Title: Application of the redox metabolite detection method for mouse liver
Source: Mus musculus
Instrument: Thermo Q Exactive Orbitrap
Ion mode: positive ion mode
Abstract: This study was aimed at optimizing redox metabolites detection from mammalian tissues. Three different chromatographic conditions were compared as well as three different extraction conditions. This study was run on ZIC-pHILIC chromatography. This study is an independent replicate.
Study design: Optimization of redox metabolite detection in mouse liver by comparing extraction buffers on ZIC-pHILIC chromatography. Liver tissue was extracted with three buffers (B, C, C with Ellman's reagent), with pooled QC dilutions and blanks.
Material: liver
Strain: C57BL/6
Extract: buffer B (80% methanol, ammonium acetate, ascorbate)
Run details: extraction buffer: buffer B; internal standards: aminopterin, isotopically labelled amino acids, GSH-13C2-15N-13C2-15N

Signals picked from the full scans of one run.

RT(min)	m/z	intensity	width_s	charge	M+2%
0.12	91.054	3.1e4	23	-	-
0.14	215.103	2.8e4	23	-	-
0.17	154.086	3.0e4	21	-	-
0.17	185.092	2.8e4	45	-	-
0.22	780.705	5.2e4	63	-	-
0.22	168.946	3.8e4	15	-	-
0.22	384.311	3.1e4	6	-	-
0.24	168.138	4.0e4	89	-	-
0.27	103.131	2.2e5	33	-	-
0.27	74.080	1.6e5	8	-	-
0.27	128.071	3.6e4	36	-	-
0.27	84.044	3.2e4	15	-	-
0.32	769.708	3.9e4	23	-	-
0.32	153.102	3.2e4	21	-	-
0.32	127.075	3.1e4	11	-	-
0.34	417.040	3.3e4	17	-	-
0.34	450.369	2.5e4	12	-	-
0.37	217.107	3.9e4	15	-	-
0.37	872.768	3.9e4	8	-	-
0.37	279.180	2.8e4	15	-	-
0.37	78.956	2.7e4	14	-	-
0.39	183.102	2.7e4	32	-	-
0.39	181.122	2.4e4	8	-	-
0.42	191.128	2.7e4	15	-	-
0.44	738.659	4.1e4	90	-	-
0.44	275.258	2.5e4	12	-	-
0.47	125.096	2.9e4	17	-	-
0.47	891.817	2.8e4	24	-	-
0.47	172.141	2.4e4	20	-	-
0.49	75.102	8.9e4	14	-	-
0.49	102.055	6.5e4	15	-	-
0.49	201.087	3.6e4	26	-	-
0.49	121.040	3.1e4	41	-	-
0.49	445.332	2.8e4	68	-	-
0.49	195.088	2.8e4	30	-	-
0.49	644.510	2.8e4	11	-	-
0.52	392.373	2.9e4	26	-	-
0.54	74.080	8.7e4	17	-	-
0.54	384.310	3.2e4	15	-	-
0.54	337.143	2.9e4	12	-	-
0.54	860.767	2.5e4	29	-	-
0.54	741.678	2.4e4	12	-	-
0.57	708.487	3.9e4	81	-	-
0.57	208.191	3.7e4	80	-	-
0.57	305.171	3.5e4	68	-	-
0.57	123.117	2.8e4	11	-	-
0.57	205.137	2.4e4	9	-	-
0.59	169.086	2.8e4	12	-	-
0.59	87.044	2.5e4	11	-	-
0.62	357.282	3.4e4	50	-	-
0.62	450.369	3.1e4	9	-	-
0.62	112.076	2.7e4	9	-	-
0.62	198.113	2.7e4	20	-	-
0.62	758.220	2.7e4	50	-	-
0.64	74.104	6.1e4	33	-	-
0.64	188.130	3.6e4	30	-	-
0.64	127.075	3.0e4	15	-	-
0.64	185.117	2.7e4	42	-	-
0.64	238.200	2.5e4	11	-	-
0.67	333.300	3.1e4	26	-	-
0.67	371.162	2.5e4	18	-	-
0.69	163.079	3.1e4	18	-	-
0.69	280.105	3.0e4	12	-	-
0.69	84.044	2.6e4	6	-	-
0.72	477.325	2.9e4	8	-	-
0.74	222.206	2.4e4	9	-	-
0.77	685.202	3.0e4	11	-	-
0.79	337.143	4.0e4	26	-	-
0.79	226.097	3.7e4	65	-	-
0.79	300.169	3.0e4	30	-	-
0.79	195.088	3.0e4	51	-	-
0.82	358.980	3.4e4	65	-	-
0.82	186.149	3.1e4	74	-	-
0.84	927.817	3.1e4	18	-	-
0.84	360.310	2.9e4	20	-	-
0.84	169.122	2.8e4	53	-	-
0.84	118.065	2.3e4	11	-	-
0.87	250.188	5.2e4	89	-	-
0.87	410.186	3.5e4	80	-	-
0.87	793.709	3.4e4	32	-	-
0.87	492.454	3.2e4	26	-	-
0.87	184.920	3.1e4	17	-	-
0.87	116.071	3.0e4	27	-	-
0.89	527.435	3.4e4	18	-	-
0.89	710.627	3.1e4	30	-	-
0.89	122.060	3.0e4	29	-	-
0.89	769.709	2.9e4	54	-	-
0.92	168.946	4.4e4	74	-	-
0.92	934.873	3.9e4	57	-	-
0.92	866.812	3.8e4	80	-	-
0.92	186.185	3.7e4	75	-	-
0.92	312.228	2.7e4	17	-	-
0.94	437.345	8.8e4	89	-	-
0.94	364.136	4.1e4	65	-	-
0.94	480.234	4.0e4	81	-	-
0.94	123.117	3.7e4	57	-	-
0.94	847.755	3.1e4	15	-	-
0.94	287.221	2.5e4	41	-	-
0.97	235.180	4.0e4	15	-	-
0.97	225.196	3.6e4	83	-	-
0.97	173.154	2.9e4	20	-	-
0.97	404.236	2.8e4	39	-	-
0.97	256.175	2.7e4	15	-	-
0.97	612.181	2.7e4	20	-	-
0.97	84.044	2.6e4	15	-	-
0.97	205.137	2.5e4	18	-	-
0.97	251.070	2.4e4	26	-	-
0.99	237.169	3.8e4	78	-	-
0.99	665.465	3.6e4	62	-	-
0.99	280.105	3.1e4	41	-	-
0.99	91.054	2.8e4	15	-	-
1.02	400.254	4.0e4	74	-	-
1.02	158.190	3.5e4	86	-	-
1.02	600.467	3.0e4	23	-	-
1.02	891.818	3.0e4	27	-	-
1.02	713.647	2.9e4	51	-	-
1.02	332.999	2.9e4	14	-	-
1.02	472.363	2.8e4	24	-	-
1.02	183.102	2.7e4	11	-	-
1.02	154.086	2.6e4	23	-	-
1.04	285.200	3.6e4	69	-	-
1.04	274.910	3.3e4	39	-	-
1.04	417.377	3.2e4	36	-	-
1.04	146.165	2.9e4	44	-	-
1.07	432.238	3.8e4	32	-	-
1.07	74.060	3.6e4	84	-	-
1.07	752.513	3.0e4	75	-	-
1.07	294.264	2.9e4	14	-	-
1.07	767.694	2.9e4	17	-	-
1.07	130.154	2.6e4	41	-	-
1.10	860.768	2.9e4	33	-	-
1.10	89.107	2.4e4	18	-	-
1.12	96.044	3.0e4	71	-	-
1.15	139.075	3.5e4	29	-	-
1.17	444.308	5.0e4	36	-	-
1.17	863.787	4.8e4	77	-	-
1.17	138.091	3.3e4	66	-	-
1.17	81.045	3.2e4	54	-	-
1.17	332.005	2.9e4	30	-	-
1.17	333.300	2.4e4	15	-	-
1.20	880.827	4.2e4	89	-	-
1.20	654.566	3.7e4	90	-	-
1.20	168.123	3.7e4	59	-	-
1.20	428.337	2.6e4	17	-	-
1.20	220.199	2.4e4	18	-	-
1.22	174.992	3.2e4	77	-	-
1.22	278.269	2.4e4	20	-	-
1.25	436.304	4.2e4	90	-	-
1.25	290.884	3.3e4	32	-	-
1.25	340.268	2.7e4	26	-	-
1.25	362.210	2.6e4	18	-	-
1.27	177.055	4.0e4	36	-	-
1.27	143.107	2.9e4	35	-	-
1.27	185.117	2.9e4	30	-	-
1.27	338.341	2.4e4	9	-	-
1.27	818.721	2.4e4	24	-	-
1.27	151.012	2.3e4	14	-	-
1.30	337.296	4.2e4	74	-	-
1.30	291.253	3.3e4	53	-	-
1.30	116.071	3.0e4	27	-	-
1.30	141.066	2.9e4	26	-	-
1.30	344.892	2.8e4	20	-	-
1.30	314.147	2.4e4	17	-	-
1.32	74.100	3.6e4	24	-	-
1.32	118.068	3.0e4	42	-	-
1.32	235.180	2.6e4	26	-	-
1.32	229.086	2.4e4	18	-	-
1.35	74.089	3.3e4	24	-	-
1.35	200.201	2.4e4	26	-	-
1.37	74.098	2.0e5	32	-	-
1.37	432.387	2.5e4	12	-	-
1.37	102.055	2.3e4	12	-	-
1.40	273.253	3.3e4	27	-	-
1.40	88.022	3.2e4	23	-	-
1.40	205.137	3.1e4	20	-	-
1.40	346.310	3.0e4	57	-	-
1.40	473.343	2.8e4	20	-	-
1.40	333.300	2.6e4	21	-	-
1.40	332.999	2.6e4	29	-	-
1.42	369.351	3.1e4	74	-	-
1.42	198.113	3.0e4	44	-	-
1.42	74.104	2.9e4	12	-	-
1.42	322.910	2.5e4	18	-	-
1.42	392.373	2.4e4	24	-	-
1.42	888.798	2.4e4	12	-	-
1.42	478.389	2.3e4	14	-	-
1.45	274.910	3.4e4	26	-	-
1.45	187.181	2.9e4	11	-	-
1.45	127.112	2.6e4	15	-	-
1.47	407.269	2.0e5	90	-	-
1.47	357.282	3.9e4	29	-	-
1.47	233.174	3.8e4	38	-	-
1.47	411.179	3.6e4	30	-	-
1.47	184.920	3.1e4	35	-	-
1.47	226.097	3.0e4	15	-	-
1.47	173.154	2.9e4	21	-	-
1.47	891.818	2.5e4	18	-	-
1.47	376.060	2.4e4	14	-	-
1.50	74.099	9.5e4	20	-	-
1.50	139.018	4.2e4	95	-	-
